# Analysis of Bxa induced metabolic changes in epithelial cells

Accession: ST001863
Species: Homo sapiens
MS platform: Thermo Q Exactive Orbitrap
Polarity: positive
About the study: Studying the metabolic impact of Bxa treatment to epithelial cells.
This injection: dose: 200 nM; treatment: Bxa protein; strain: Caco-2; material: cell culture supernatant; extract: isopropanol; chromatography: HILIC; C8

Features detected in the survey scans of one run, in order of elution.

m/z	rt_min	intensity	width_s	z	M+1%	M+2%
141.000	14.04	6.4e4	249	-	-	-
203.081	14.04	1.3e5	7	-	-	-
74.096	14.04	9.0e4	5	-	-	-
214.084	14.04	2.2e4	8	-	-	-
100.076	14.05	3.9e4	361	-	-	-
163.133	14.06	1.9e5	11	-	-	-
182.985	14.06	8.4e4	7	-	-	-
203.081	14.08	1.3e5	6	-	-	-
158.027	14.09	1.9e5	7	-	-	-
74.096	14.10	9.4e4	2	-	-	-
125.986	14.11	1.7e5	6	-	-	-
162.076	14.12	6.4e4	2	-	-	-
182.985	14.14	7.7e4	2	-	-	-
162.076	14.16	7.0e4	4	-	-	-
158.027	14.17	1.9e5	3	-	-	-
74.096	14.17	8.7e4	7	-	-	-
203.081	14.17	1.3e5	4	-	-	-
214.096	14.21	1.8e4	19	-	-	-
182.985	14.22	8.1e4	4	-	-	-
125.986	14.24	1.7e5	4	-	-	-
203.081	14.24	1.4e5	2	-	-	-
203.081	14.28	1.2e5	2	-	-	-
195.123	14.28	4.3e4	135	-	-	-
182.985	14.29	8.1e4	5	1	9	-
158.027	14.29	1.9e5	2	-	-	-
125.986	14.33	1.7e5	4	-	-	-
300.202	14.33	2.1e4	290	-	-	-
132.102	14.34	1.0e5	17	-	-	-
144.982	14.34	7.4e4	4	-	-	-
158.027	14.36	1.9e5	12	-	-	-
125.986	14.38	1.6e5	7	-	-	-
162.076	14.39	6.2e4	3	-	-	-
170.081	14.39	5.2e4	25	-	-	-
215.089	14.39	1.8e4	30	-	-	-
74.096	14.40	8.5e4	8	-	-	-
182.985	14.41	8.2e4	3	-	-	-
144.982	14.41	8.0e4	15	-	-	-
214.096	14.41	1.8e4	3	-	-	-
203.081	14.43	1.3e5	9	-	-	-
214.083	14.45	1.9e4	4	-	-	-
162.076	14.46	7.6e4	29	-	-	-
128.071	14.47	5.1e4	136	-	-	-
182.985	14.49	7.9e4	2	1	6	-
163.133	14.49	1.9e5	13	-	-	-
125.986	14.50	1.7e5	3	-	-	-
239.149	14.50	3.7e4	318	-	-	-
182.985	14.51	8.4e4	13	1	5	-
203.081	14.52	1.3e5	3	-	-	-
163.133	14.53	1.8e5	3	-	-	-
125.986	14.53	1.6e5	3	-	-	-
74.096	14.55	8.7e4	5	-	-	-
203.085	14.55	1.5e5	1	1	21	-
204.084	14.55	7.7e4	1	-	-	-
189.070	14.55	7.7e4	1	-	-	-
204.093	14.55	5.7e4	1	-	-	-
215.073	14.55	3.9e4	1	-	-	-
173.454	14.55	2.2e4	2	-	-	-
201.070	14.55	2.0e4	2	-	-	-
190.065	14.55	1.9e4	2	-	-	-
132.102	14.56	1.0e5	7	-	-	-
194.154	14.56	4.0e4	363	-	-	-
125.986	14.58	1.6e5	2	-	-	-
170.081	14.59	4.7e4	20	-	-	-
163.133	14.60	1.8e5	2	-	-	-
143.997	14.60	4.5e4	133	-	-	-
113.964	14.61	6.1e4	86	-	-	-
158.027	14.61	1.8e5	4	-	-	-
74.096	14.61	7.8e4	2	-	-	-
203.081	14.62	1.2e5	3	-	-	-
214.084	14.62	1.8e4	7	-	-	-
125.986	14.63	1.6e5	2	-	-	-
132.102	14.64	9.6e4	5	-	-	-
125.986	14.65	1.7e5	2	-	-	-
203.081	14.66	1.2e5	4	-	-	-
125.986	14.69	1.6e5	1	-	-	-
163.133	14.71	1.8e5	6	-	-	-
158.027	14.73	1.8e5	3	-	-	-
151.096	14.73	1.8e4	255	-	-	-
132.102	14.73	9.7e4	1	-	-	-
214.084	14.73	1.9e4	4	-	-	-
125.986	14.75	1.7e5	4	-	-	-
214.096	14.76	1.9e4	24	-	-	-
163.133	14.76	1.9e5	3	-	-	-
182.985	14.76	8.5e4	9	1	7	-
203.081	14.78	1.3e5	8	-	-	-
388.254	14.79	2.1e4	301	-	-	-
163.133	14.80	1.8e5	2	-	-	-
132.102	14.81	9.3e4	1	-	-	-
144.982	14.82	7.3e4	3	-	-	-
158.027	14.83	1.9e5	7	-	-	-
163.133	14.85	1.9e5	6	-	-	-
86.096	14.85	4.2e4	97	-	-	-
214.084	14.88	1.9e4	5	-	-	-
132.102	14.92	1.0e5	7	-	-	-
125.986	14.93	1.7e5	11	-	-	-
163.133	14.96	1.8e5	2	-	-	-
170.081	14.96	4.5e4	59	-	-	-
158.027	14.96	1.8e5	6	-	-	-
74.096	14.96	8.4e4	17	-	-	-
125.986	14.99	1.6e5	1	-	-	-
